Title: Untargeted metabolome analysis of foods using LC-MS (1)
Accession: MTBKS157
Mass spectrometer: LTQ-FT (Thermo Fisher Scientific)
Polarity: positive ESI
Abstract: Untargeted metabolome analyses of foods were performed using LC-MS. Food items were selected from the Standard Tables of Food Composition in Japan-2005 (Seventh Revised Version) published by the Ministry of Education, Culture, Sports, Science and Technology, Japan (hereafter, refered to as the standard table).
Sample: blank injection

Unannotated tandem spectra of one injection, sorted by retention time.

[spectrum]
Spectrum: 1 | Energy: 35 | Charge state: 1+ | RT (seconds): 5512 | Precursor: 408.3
#Product m/z	I(rel)
137.9	21
156.9	44
238.0	49
251.2	37
265.4	43
273.3	29
307.1	34
309.2	63
318.1	39
325.0	22
337.3	24
343.2	50
348.0	25
359.2	25
372.2	34
373.2	40
390.1	100
391.1	50

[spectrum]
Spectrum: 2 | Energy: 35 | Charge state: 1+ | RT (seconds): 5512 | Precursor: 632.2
#Product m/z	I(rel)
215.1	64
242.9	29
358.3	22
383.6	73
521.1	51
540.1	29
558.1	27
589.9	33
596.7	70
605.5	25
613.5	73
615.1	100

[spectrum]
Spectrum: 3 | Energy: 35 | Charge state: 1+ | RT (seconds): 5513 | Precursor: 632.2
#Product m/z	I(rel)
160.8	100
413.2	58
437.3	69
587.4	68
597.0	47

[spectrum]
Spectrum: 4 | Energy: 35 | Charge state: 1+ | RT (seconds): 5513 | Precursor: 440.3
#Product m/z	I(rel)
148.9	8
169.2	5
189.9	11
284.7	5
325.8	8
340.5	10
341.3	20
344.0	12
366.0	12
371.3	10
381.5	7
387.0	34
401.5	5
405.3	11
409.3	5
419.3	20
422.0	100
423.1	22

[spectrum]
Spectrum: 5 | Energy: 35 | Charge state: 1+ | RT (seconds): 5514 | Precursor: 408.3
#Product m/z	I(rel)
183.2	18
203.2	8
265.2	8
281.2	18
285.0	9
286.7	33
288.9	8
294.2	9
316.1	7
320.3	8
323.1	11
326.2	10
355.1	7
358.8	16
373.1	11
377.2	12
389.6	10
390.7	100

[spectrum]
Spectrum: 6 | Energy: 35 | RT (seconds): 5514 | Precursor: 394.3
#Product m/z	I(rel)
153.0	71
162.3	27
172.9	72
178.7	100
281.2	30
353.0	59
375.9	69
376.6	58
377.4	74

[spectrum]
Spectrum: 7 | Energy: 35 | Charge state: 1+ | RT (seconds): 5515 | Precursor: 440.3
#Product m/z	I(rel)
149.2	13
165.2	9
182.9	8
187.3	18
223.0	23
253.1	7
277.1	17
281.5	24
289.5	11
299.2	6
339.4	11
353.0	7
386.9	58
396.2	13
404.9	72
420.2	8
422.2	100
423.0	10

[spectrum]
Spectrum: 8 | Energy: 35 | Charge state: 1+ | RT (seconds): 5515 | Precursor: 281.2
#Product m/z	I(rel)
81.1	5
95.0	12
111.0	5
121.1	5
135.0	6
161.0	6
167.1	12
169.3	9
175.1	5
183.1	5
197.1	7
203.2	5
205.3	22
207.2	6
217.2	8
239.3	26
245.3	91
263.1	100

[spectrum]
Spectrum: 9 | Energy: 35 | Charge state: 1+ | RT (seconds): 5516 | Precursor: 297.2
#Product m/z	I(rel)
114.1	4
138.2	14
182.2	7
184.3	4
190.2	6
196.7	4
198.4	9
221.4	4
226.3	7
228.2	4
238.2	4
240.1	6
256.9	2
262.1	18
263.5	4
269.1	7
280.2	100
281.2	9

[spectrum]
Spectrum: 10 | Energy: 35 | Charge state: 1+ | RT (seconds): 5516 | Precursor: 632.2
#Product m/z	I(rel)
239.2	6
351.5	13
467.7	9
473.8	32
484.2	27
497.2	15
547.3	21
561.5	28
562.3	20
589.5	10
592.5	26
593.3	14
596.8	34
609.4	28
615.1	100
616.0	16

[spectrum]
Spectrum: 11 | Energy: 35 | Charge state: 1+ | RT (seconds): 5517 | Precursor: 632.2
#Product m/z	I(rel)
561.2	46
566.2	58
597.5	100

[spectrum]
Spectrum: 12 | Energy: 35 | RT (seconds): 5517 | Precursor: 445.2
#Product m/z	I(rel)
213.2	20
237.2	18
249.2	22
253.9	19
297.5	32
307.3	29
311.2	48
317.2	22
323.5	24
341.4	18
387.2	27
389.4	97
401.6	44
409.4	45
410.5	18
427.1	100
428.1	46
429.2	86

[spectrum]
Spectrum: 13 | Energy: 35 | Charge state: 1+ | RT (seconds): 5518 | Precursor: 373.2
#Product m/z	I(rel)
219.3	11
251.2	32
259.4	29
279.3	20
281.3	36
287.4	6
337.4	38
355.2	100
356.4	58

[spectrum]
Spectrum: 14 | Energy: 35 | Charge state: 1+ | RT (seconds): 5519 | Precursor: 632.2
#Product m/z	I(rel)
332.3	28
430.9	15
501.8	26
556.1	100
573.4	18
580.1	18
587.3	82
589.5	41
597.9	40

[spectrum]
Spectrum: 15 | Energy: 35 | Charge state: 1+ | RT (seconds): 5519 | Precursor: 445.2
#Product m/z	I(rel)
165.1	45
213.0	54
221.1	45
235.2	43
277.3	27
279.5	33
287.2	27
297.1	42
329.1	100
331.3	37
335.7	51
355.4	63
363.2	43
372.0	58
385.2	34
389.4	49
399.5	50
409.5	32

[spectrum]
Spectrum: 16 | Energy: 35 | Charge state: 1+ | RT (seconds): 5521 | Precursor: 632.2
#Product m/z	I(rel)
541.8	49
558.1	26
569.2	9
590.9	30
599.0	21
602.6	17
606.7	49
615.0	100
616.9	32

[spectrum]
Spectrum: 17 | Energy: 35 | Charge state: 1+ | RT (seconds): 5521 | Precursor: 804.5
#Product m/z	I(rel)
257.4	5
264.9	5
309.0	7
353.3	12
361.1	3
372.2	3
373.5	12
417.4	6
447.1	6
461.4	3
501.2	11
605.4	4
683.3	2
684.6	8
743.4	12
787.3	100

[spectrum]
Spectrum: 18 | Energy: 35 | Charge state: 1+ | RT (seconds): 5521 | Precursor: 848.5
#Product m/z	I(rel)
237.9	6
286.5	17
309.3	8
441.1	9
443.1	6
488.9	14
556.6	4
593.4	3
637.1	13
724.9	14
727.1	21
789.6	5
831.3	100

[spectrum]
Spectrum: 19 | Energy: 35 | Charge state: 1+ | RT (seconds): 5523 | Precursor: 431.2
#Product m/z	I(rel)
143.9	21
185.1	52
263.2	24
283.3	36
284.9	39
287.1	26
297.1	22
303.0	19
321.2	45
329.2	19
343.3	42
356.4	32
371.2	48
381.4	31
386.1	29
397.3	71
413.3	100
415.0	30

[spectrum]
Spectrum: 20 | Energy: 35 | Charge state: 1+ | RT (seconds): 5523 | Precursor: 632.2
#Product m/z	I(rel)
454.9	33
504.5	92
508.0	100
541.9	78
616.3	46
617.2	43

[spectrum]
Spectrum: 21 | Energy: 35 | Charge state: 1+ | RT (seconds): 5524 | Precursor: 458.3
#Product m/z	I(rel)
187.1	23
188.2	47
257.2	25
263.6	33
272.2	23
311.5	38
324.3	24
353.3	100
355.3	31
369.2	22
394.2	35
397.5	24
408.9	53
414.2	64
423.3	28
427.5	78
440.1	31
441.2	54

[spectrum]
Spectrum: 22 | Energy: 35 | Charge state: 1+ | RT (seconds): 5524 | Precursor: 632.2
#Product m/z	I(rel)
351.0	70
518.9	35
545.6	100
572.4	67
592.9	88
600.3	62
615.6	35

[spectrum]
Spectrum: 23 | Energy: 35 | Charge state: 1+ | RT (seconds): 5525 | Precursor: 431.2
#Product m/z	I(rel)
162.9	18
173.1	15
217.0	15
227.5	32
247.2	21
261.0	20
263.2	16
277.4	21
287.4	21
297.1	14
309.3	23
355.3	17
359.5	57
381.4	62
382.2	36
385.4	45
397.2	100
413.4	61

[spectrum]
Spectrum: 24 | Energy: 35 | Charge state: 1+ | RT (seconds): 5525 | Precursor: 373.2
#Product m/z	I(rel)
155.0	8
171.4	8
193.1	10
211.2	10
219.2	5
235.1	10
239.3	6
264.9	7
279.2	9
281.3	18
285.0	8
291.2	6
311.4	9
338.0	11
346.3	10
355.2	100
356.2	6
357.0	7

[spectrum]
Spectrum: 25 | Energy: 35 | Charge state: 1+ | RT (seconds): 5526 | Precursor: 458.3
#Product m/z	I(rel)
171.0	17
187.4	9
224.8	4
349.2	11
391.4	11
397.4	24
409.1	7
417.1	14
422.4	18
427.1	5
439.6	37
440.3	100
441.3	20

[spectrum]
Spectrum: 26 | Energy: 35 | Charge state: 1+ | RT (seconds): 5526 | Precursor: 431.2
#Product m/z	I(rel)
177.2	26
178.1	31
186.1	56
215.2	48
269.0	43
283.2	26
291.4	73
303.3	41
311.2	77
312.3	35
313.4	27
331.1	27
353.4	38
389.8	35
397.4	47
406.8	26
413.3	100
414.9	27

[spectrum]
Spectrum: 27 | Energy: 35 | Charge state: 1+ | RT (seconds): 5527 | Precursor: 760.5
#Product m/z	I(rel)
248.9	9
268.8	4
323.6	6
353.1	7
355.4	5
373.1	7
445.4	6
463.3	5
512.8	5
549.3	5
566.2	6
596.3	6
601.5	7
639.3	16
641.5	5
655.1	5
698.9	9
743.2	100

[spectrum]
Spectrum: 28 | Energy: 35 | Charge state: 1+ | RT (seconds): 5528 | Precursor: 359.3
#Product m/z	I(rel)
121.2	3
132.8	3
142.9	2
187.0	4
197.4	3
233.2	3
247.3	4
251.3	36
265.4	9
268.9	3
271.4	3
299.4	4
315.4	6
324.4	2
341.3	100
342.1	3

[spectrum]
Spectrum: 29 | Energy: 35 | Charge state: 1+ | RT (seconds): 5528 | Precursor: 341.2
#Product m/z	I(rel)
121.0	5
143.1	3
157.0	3
173.2	3
193.0	4
203.2	3
205.2	3
210.8	7
245.3	2
247.3	6
252.8	2
257.3	5
298.8	3
305.1	6
323.3	100
324.0	2
325.1	5

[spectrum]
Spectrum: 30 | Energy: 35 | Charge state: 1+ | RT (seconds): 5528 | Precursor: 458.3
#Product m/z	I(rel)
133.0	8
150.9	9
171.2	10
179.0	6
203.1	9
241.0	12
257.1	10
331.6	26
344.6	15
363.0	9
411.2	9
412.1	16
414.1	8
421.6	27
427.3	53
439.7	53
440.5	100
441.3	33

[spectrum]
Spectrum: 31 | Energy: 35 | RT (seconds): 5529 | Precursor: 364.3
#Product m/z	I(rel)
121.0	9
123.1	33
133.1	15
165.1	48
205.0	22
229.1	10
237.3	9
267.1	21
304.5	41
315.2	19
316.0	15
329.1	22
333.1	10
334.4	10
346.2	100
347.3	35
354.9	37
355.9	42

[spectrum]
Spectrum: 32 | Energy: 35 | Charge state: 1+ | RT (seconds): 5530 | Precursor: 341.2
#Product m/z	I(rel)
83.3	2
121.1	2
142.9	3
169.1	3
173.1	5
187.0	4
205.2	4
210.8	2
213.1	3
231.2	2
247.3	2
251.3	2
285.2	2
295.5	3
303.3	3
323.2	100
323.9	2
332.6	6

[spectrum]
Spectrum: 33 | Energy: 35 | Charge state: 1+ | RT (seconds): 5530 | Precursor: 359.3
#Product m/z	I(rel)
135.1	3
186.9	6
209.2	4
227.1	2
247.4	5
251.3	45
257.4	3
265.3	22
277.4	4
305.3	3
323.6	6
341.3	100
350.0	3

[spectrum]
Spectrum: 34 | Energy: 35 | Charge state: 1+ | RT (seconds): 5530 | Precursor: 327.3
#Product m/z	I(rel)
82.4	3
170.0	3
200.0	11
214.0	4
227.3	6
228.2	7
246.3	4
250.0	4
255.4	4
268.6	4
279.2	16
282.2	3
288.0	3
292.3	5
297.2	13
309.3	5
310.3	100
311.2	16

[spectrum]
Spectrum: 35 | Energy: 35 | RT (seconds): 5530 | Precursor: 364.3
#Product m/z	I(rel)
142.9	9
169.2	15
175.1	12
267.3	25
279.5	7
297.1	14
320.2	9
328.2	21
334.4	20
346.0	100
347.0	42

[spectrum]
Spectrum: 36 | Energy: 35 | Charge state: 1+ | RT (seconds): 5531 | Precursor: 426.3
#Product m/z	I(rel)
217.0	30
223.1	39
243.5	19
246.7	24
253.3	15
295.1	76
310.0	44
319.5	10
376.6	64
389.7	31
407.2	32
408.3	100
409.1	30

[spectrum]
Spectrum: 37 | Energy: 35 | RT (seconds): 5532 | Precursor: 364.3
#Product m/z	I(rel)
127.1	6
137.2	10
139.1	11
153.1	11
189.2	5
207.2	10
210.9	21
229.2	22
239.1	8
288.0	13
304.4	18
311.3	5
320.6	21
328.3	10
329.1	25
346.2	100
347.3	12
349.0	25

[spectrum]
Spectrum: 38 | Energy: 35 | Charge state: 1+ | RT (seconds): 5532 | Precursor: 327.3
#Product m/z	I(rel)
109.0	2
144.2	7
156.1	3
200.2	2
202.9	2
213.0	3
230.5	2
249.3	2
251.9	6
254.2	2
279.2	12
282.5	6
292.7	8
296.6	5
297.3	25
310.2	100
311.0	13

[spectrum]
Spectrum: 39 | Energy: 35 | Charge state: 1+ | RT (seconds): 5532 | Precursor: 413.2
#Product m/z	I(rel)
166.1	6
196.9	7
204.2	6
213.1	9
216.1	9
223.3	16
233.0	9
241.0	8
265.1	7
311.3	7
325.4	10
336.9	7
339.4	10
353.7	17
367.8	7
377.2	15
395.1	100
396.2	6

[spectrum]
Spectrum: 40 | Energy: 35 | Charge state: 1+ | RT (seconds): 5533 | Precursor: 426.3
#Product m/z	I(rel)
134.3	21
217.2	15
227.2	11
230.2	29
264.4	17
265.4	14
281.1	100
301.5	22
314.5	9
332.0	34
336.4	36
339.5	36
390.9	42
408.3	59

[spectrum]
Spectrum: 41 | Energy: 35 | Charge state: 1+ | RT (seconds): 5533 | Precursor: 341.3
#Product m/z	I(rel)
131.2	7
136.8	6
151.1	9
175.0	13
185.1	4
197.2	5
223.3	4
241.2	6
247.2	6
249.1	9
258.2	4
260.7	11
273.5	3
297.2	3
307.4	10
312.7	13
325.3	100
333.8	4

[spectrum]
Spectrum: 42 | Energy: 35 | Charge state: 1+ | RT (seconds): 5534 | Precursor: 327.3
#Product m/z	I(rel)
168.8	2
183.9	5
186.0	2
213.3	2
214.1	3
250.2	4
254.1	3
256.4	3
268.3	2
279.1	6
279.7	2
282.5	3
292.4	5
293.2	3
296.6	5
297.2	20
310.2	100
311.3	12

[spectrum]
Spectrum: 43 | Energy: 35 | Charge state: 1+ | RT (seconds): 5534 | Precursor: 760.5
#Product m/z	I(rel)
356.8	100
528.3	35
743.4	22

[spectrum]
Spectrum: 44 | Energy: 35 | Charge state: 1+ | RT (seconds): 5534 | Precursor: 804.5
#Product m/z	I(rel)
257.6	11
309.3	11
329.0	11
353.0	12
373.5	9
533.3	22
652.9	11
664.9	13
675.7	15
683.6	13
786.3	8
787.2	100

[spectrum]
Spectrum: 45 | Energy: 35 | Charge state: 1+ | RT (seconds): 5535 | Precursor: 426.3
#Product m/z	I(rel)
220.2	65
223.5	32
262.9	67
265.2	46
335.9	44
385.2	56
391.3	29
398.5	29
408.4	80
409.0	100
411.2	61

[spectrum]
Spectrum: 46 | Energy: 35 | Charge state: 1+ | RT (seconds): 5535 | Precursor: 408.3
#Product m/z	I(rel)
137.2	6
176.9	19
191.2	6
271.1	9
281.2	15
286.9	9
300.9	6
321.0	10
328.7	12
341.2	4
343.6	5
355.5	8
359.0	28
373.2	23
378.7	35
388.6	15
390.4	100
391.3	30

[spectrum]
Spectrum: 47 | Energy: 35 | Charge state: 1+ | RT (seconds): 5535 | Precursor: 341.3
#Product m/z	I(rel)
108.9	3
123.1	5
137.0	4
161.0	3
167.3	4
175.1	3
178.1	2
181.1	2
227.2	2
241.0	4
249.2	3
279.2	3
287.8	3
301.1	6
307.4	3
312.4	3
325.3	100
326.4	5

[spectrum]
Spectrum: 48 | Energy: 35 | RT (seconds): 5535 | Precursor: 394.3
#Product m/z	I(rel)
117.0	59
128.1	50
148.2	24
199.3	44
237.1	35
251.3	33
280.5	56
333.2	27
336.3	26
350.8	20
358.1	17
359.4	23
363.1	70
366.2	96
375.6	62
376.3	100
377.6	22
378.3	84

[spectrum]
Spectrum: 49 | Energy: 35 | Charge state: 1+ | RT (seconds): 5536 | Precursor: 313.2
#Product m/z	I(rel)
149.3	12
197.4	6
207.1	6
221.1	16
251.2	16
273.0	17
283.1	19
286.2	28
296.1	70
297.1	100
305.3	26

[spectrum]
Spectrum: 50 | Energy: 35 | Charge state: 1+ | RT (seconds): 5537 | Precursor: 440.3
#Product m/z	I(rel)
158.2	6
189.3	7
195.3	7
220.3	12
245.2	7
258.0	12
277.3	14
281.3	7
319.5	13
353.4	11
377.0	11
383.8	8
387.0	11
404.3	24
407.2	7
408.9	25
421.6	20
422.3	100

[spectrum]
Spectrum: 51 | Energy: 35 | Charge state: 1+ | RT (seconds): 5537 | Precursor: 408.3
#Product m/z	I(rel)
136.5	8
146.9	20
165.1	20
197.2	12
205.0	26
215.0	15
239.0	10
247.0	14
286.9	9
333.2	38
337.1	11
341.2	14
359.4	16
372.5	12
373.6	24
390.1	100
390.7	26
408.3	7

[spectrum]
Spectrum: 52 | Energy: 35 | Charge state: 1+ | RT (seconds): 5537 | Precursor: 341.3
#Product m/z	I(rel)
108.8	2
136.9	5
173.0	2
175.3	3
247.4	2
249.3	3
272.0	2
301.3	6
307.3	6
311.8	3
325.2	100
325.9	2
334.1	4

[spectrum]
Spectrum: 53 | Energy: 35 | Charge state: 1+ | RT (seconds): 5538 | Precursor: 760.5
#Product m/z	I(rel)
269.3	17
373.2	12
460.8	10
587.5	11
593.1	6
675.5	4
743.3	100

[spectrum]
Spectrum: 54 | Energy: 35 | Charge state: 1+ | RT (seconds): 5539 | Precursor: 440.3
#Product m/z	I(rel)
135.2	6
157.2	9
177.1	8
179.2	13
197.3	26
215.0	6
261.3	7
281.0	12
310.9	28
355.1	7
357.3	28
359.9	8
369.4	17
384.0	10
396.0	15
404.7	14
408.3	24
422.3	100

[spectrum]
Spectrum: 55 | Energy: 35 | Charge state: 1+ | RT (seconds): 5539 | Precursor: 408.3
#Product m/z	I(rel)
177.3	38
181.0	28
217.2	48
241.4	28
254.2	33
265.3	74
277.8	15
286.8	27
341.3	48
359.5	47
363.2	27
367.2	26
371.9	77
372.9	28
390.4	100
391.4	32

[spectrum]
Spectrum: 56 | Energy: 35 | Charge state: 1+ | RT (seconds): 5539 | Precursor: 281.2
#Product m/z	I(rel)
95.1	5
123.2	9
139.0	11
141.0	9
151.1	4
153.2	4
167.1	4
169.1	10
179.2	5
183.1	13
205.3	10
221.1	8
223.2	16
225.2	5
239.1	28
245.2	85
246.4	4
263.2	100

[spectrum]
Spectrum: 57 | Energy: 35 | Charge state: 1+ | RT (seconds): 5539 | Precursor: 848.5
#Product m/z	I(rel)
252.8	13
269.6	6
278.8	7
349.2	19
353.2	7
373.4	56
380.9	20
443.2	11
463.2	26
504.5	7
727.6	35
830.8	38
831.4	100

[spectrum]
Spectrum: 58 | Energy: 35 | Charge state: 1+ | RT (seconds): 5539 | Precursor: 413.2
#Product m/z	I(rel)
124.9	9
138.1	11
183.0	19
201.0	13
265.2	15
269.3	18
271.1	16
291.5	9
303.4	17
305.4	16
313.1	13
319.3	12
339.1	16
353.4	9
378.4	19
394.8	11
395.5	100
396.1	18

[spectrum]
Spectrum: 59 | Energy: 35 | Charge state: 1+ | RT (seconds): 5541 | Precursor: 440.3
#Product m/z	I(rel)
133.1	17
145.2	13
154.7	17
166.9	43
191.1	23
230.3	26
277.1	27
279.1	16
281.4	12
346.2	21
353.4	25
386.9	95
394.5	28
405.1	73
409.4	39
421.7	50
422.4	100
424.5	38

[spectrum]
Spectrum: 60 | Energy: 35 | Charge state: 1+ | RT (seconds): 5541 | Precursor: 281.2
#Product m/z	I(rel)
94.9	4
111.0	4
122.9	4
136.9	5
139.0	16
169.0	10
175.1	12
179.1	8
182.9	16
196.9	4
205.3	15
211.2	4
223.3	7
239.2	21
240.0	5
245.3	81
250.1	5
263.3	100

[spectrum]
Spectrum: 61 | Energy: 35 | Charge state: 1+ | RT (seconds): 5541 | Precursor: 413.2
#Product m/z	I(rel)
265.3	44
272.1	18
274.1	18
279.2	6
291.2	7
293.4	24
303.2	26
339.9	6
351.3	26
353.3	19
354.5	7
367.6	47
395.3	100
398.8	28

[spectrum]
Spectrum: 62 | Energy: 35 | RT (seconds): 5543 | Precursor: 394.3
#Product m/z	I(rel)
109.1	11
166.1	22
186.9	19
217.0	23
254.1	37
328.1	13
330.7	18
336.3	99
362.9	34
375.2	64
376.1	100

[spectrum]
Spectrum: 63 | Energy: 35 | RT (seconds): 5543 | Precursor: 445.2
#Product m/z	I(rel)
184.7	40
255.2	31
263.3	43
267.3	51
277.3	39
283.2	34
292.9	30
297.5	26
317.3	80
323.1	30
329.3	76
353.9	25
359.1	40
375.2	24
396.3	31
411.1	100
427.3	59
428.9	46

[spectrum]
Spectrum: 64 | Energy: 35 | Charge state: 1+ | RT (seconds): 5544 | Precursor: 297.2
#Product m/z	I(rel)
109.1	2
139.0	4
196.9	3
221.2	4
237.3	3
239.1	9
279.2	100

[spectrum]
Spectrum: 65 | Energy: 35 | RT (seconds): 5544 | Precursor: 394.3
#Product m/z	I(rel)
124.2	32
151.2	18
237.3	28
321.6	27
341.3	10
344.9	17
349.1	70
352.0	18
370.8	45
377.2	100

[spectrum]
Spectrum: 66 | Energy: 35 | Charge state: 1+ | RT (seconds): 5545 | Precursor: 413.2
#Product m/z	I(rel)
164.3	10
203.4	25
229.1	26
237.3	25
240.4	11
241.1	23
249.1	19
255.2	7
262.8	25
285.0	17
289.4	19
297.2	8
301.4	21
320.8	16
325.3	14
328.9	11
377.2	29
395.2	100

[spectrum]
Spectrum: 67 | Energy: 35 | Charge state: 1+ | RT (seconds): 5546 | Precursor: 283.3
#Product m/z	I(rel)
95.0	5
97.0	3
107.0	5
109.0	10
121.0	3
149.0	10
151.0	5
155.0	3
157.1	5
167.0	6
181.2	5
183.3	4
194.7	5
225.1	23
234.7	5
247.3	30
265.2	100
266.0	4

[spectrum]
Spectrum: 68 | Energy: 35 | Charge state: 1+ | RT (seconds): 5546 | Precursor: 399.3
#Product m/z	I(rel)
123.2	14
145.1	27
200.1	14
211.0	16
214.0	15
227.9	26
249.4	15
253.3	16
254.9	23
267.3	26
277.1	30
293.1	18
297.0	17
325.3	26
338.0	24
339.2	23
354.7	18
381.3	100

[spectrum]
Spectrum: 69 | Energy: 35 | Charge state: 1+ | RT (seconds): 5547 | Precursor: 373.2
#Product m/z	I(rel)
167.4	20
172.9	24
213.2	40
218.1	25
251.3	41
279.1	100
281.0	27
281.6	32
318.9	57
329.1	41
337.1	54
355.3	85

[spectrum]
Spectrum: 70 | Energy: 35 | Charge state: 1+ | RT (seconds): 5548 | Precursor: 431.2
#Product m/z	I(rel)
199.2	56
212.2	30
213.2	26
224.8	26
241.1	23
268.4	30
274.1	31
275.4	22
287.4	61
301.3	20
311.5	22
321.3	36
329.3	23
343.4	36
381.4	23
397.5	100
400.1	44
413.3	62

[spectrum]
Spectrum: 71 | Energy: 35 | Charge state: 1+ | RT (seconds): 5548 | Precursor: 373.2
#Product m/z	I(rel)
141.2	51
210.3	32
211.1	21
231.3	14
249.3	11
257.4	32
261.5	11
279.3	77
281.2	27
285.1	27
311.1	37
313.0	42
327.4	33
336.1	12
338.7	10
354.4	29
355.3	100
356.3	18

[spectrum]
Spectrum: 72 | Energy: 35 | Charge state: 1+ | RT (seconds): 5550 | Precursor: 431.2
#Product m/z	I(rel)
199.2	14
201.3	9
223.1	9
245.2	9
263.0	11
265.0	14
283.0	12
291.4	20
315.1	18
321.2	17
329.1	15
331.1	9
343.1	9
357.3	25
371.4	10
397.4	100
413.3	13
414.0	16

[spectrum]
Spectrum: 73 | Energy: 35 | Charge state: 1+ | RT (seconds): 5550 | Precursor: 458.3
#Product m/z	I(rel)
227.0	12
267.4	48
280.2	36
327.2	14
366.7	36
391.3	20
405.2	25
409.3	63
412.4	77
415.4	20
417.0	62
423.3	100
427.4	18
429.8	23
440.7	57
441.5	35

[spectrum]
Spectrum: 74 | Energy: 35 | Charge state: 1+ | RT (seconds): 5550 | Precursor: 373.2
#Product m/z	I(rel)
155.1	68
176.8	19
195.2	13
210.9	51
214.9	23
223.4	18
271.2	13
279.2	100
281.1	46
283.2	17
311.2	25
315.1	35
324.1	54
337.4	70
338.4	26
355.1	92
364.2	18
